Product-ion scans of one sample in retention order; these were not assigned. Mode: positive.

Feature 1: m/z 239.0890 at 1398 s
#m/z | intensidad
69.070 | 0.06
74.948 | 0.03
95.086 | 0.09
105.034 | 0.04
108.028 | 0.04
109.101 | 0.08
123.117 | 0.06
142.131 | 0.04
143.831 | 0.03
153.852 | 0.05
162.200 | 0.04
165.164 | 0.05
185.785 | 0.04
203.180 | 0.05
204.243 | 0.04
239.089 | 1.00

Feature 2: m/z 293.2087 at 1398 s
#m/z | intensidad
72.915 | 0.04
95.086 | 0.05
101.060 | 0.09
102.084 | 0.04
123.875 | 0.05
149.868 | 0.04
189.823 | 0.05
193.934 | 0.04
293.209 | 1.00

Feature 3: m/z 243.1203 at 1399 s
#m/z | intensidad
77.899 | 0.05
95.085 | 0.10
97.101 | 0.05
109.101 | 0.10
123.117 | 0.06
131.822 | 0.05
157.049 | 0.04
173.132 | 0.06
175.148 | 0.09
183.174 | 0.06
188.039 | 0.05
211.169 | 0.06
217.960 | 0.10
217.972 | 0.09
229.180 | 0.10
243.121 | 1.00

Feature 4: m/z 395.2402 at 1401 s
#m/z | intensidad
217.119 | 0.18
232.119 | 0.06
304.167 | 0.08
395.241 | 1.00

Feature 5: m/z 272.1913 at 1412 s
#m/z | intensidad
102.984 | 0.04
132.964 | 0.03
143.929 | 0.04
150.865 | 0.04
150.872 | 0.03
212.209 | 0.05
218.236 | 0.11
240.204 | 0.05
256.251 | 0.04
272.191 | 1.00

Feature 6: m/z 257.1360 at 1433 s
#m/z | intensidad
89.895 | 0.05
109.101 | 0.06
141.152 | 0.05
208.833 | 0.07
220.173 | 0.08
225.184 | 0.07
257.136 | 1.00

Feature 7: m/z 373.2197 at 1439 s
#m/z | intensidad
81.068 | 0.05
90.099 | 0.06
161.139 | 0.06
167.059 | 0.06
179.907 | 0.07
219.801 | 0.12
293.131 | 0.06
373.219 | 1.00

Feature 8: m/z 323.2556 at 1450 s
#m/z | intensidad
52.998 | 0.12
54.048 | 0.11
87.982 | 0.14
97.979 | 0.16
181.855 | 0.14
200.141 | 0.13
217.780 | 0.46
291.231 | 0.24
304.175 | 0.22
321.187 | 0.17
323.254 | 1.00

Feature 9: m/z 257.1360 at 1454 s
#m/z | intensidad
94.973 | 0.02
95.085 | 0.02
105.899 | 0.02
109.101 | 0.02
220.167 | 0.03
257.136 | 1.00

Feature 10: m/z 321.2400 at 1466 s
#m/z | intensidad
54.065 | 0.05
63.061 | 0.05
69.089 | 0.05
79.096 | 0.04
91.881 | 0.04
125.827 | 0.05
135.131 | 0.04
137.011 | 0.05
161.001 | 0.05
214.270 | 0.05
274.727 | 0.04
284.284 | 0.06
304.165 | 0.06
321.240 | 1.00

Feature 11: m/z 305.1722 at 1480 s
#m/z | intensidad
71.927 | 0.06
96.941 | 0.06
109.016 | 0.05
217.178 | 0.23
231.751 | 0.05
305.173 | 1.00

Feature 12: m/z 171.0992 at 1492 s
#m/z | intensidad
65.913 | 0.04
65.962 | 0.05
69.070 | 0.07
72.045 | 0.07
83.086 | 0.08
85.992 | 0.05
111.080 | 0.06
127.894 | 0.06
153.091 | 0.10
171.099 | 1.00

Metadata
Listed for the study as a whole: Synechococcus, environmental samples
Mass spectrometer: Q Exactive HF
Preparation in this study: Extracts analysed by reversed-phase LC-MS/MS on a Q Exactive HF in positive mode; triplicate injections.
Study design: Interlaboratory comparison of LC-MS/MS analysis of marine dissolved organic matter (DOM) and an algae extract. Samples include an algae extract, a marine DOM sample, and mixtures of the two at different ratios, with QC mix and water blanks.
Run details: material: marine dissolved organic matter; method: positive mode LC-MS/MS, Q Exactive HF
Title: DOM Interlab-LCMS 2021 - Lab24
Repository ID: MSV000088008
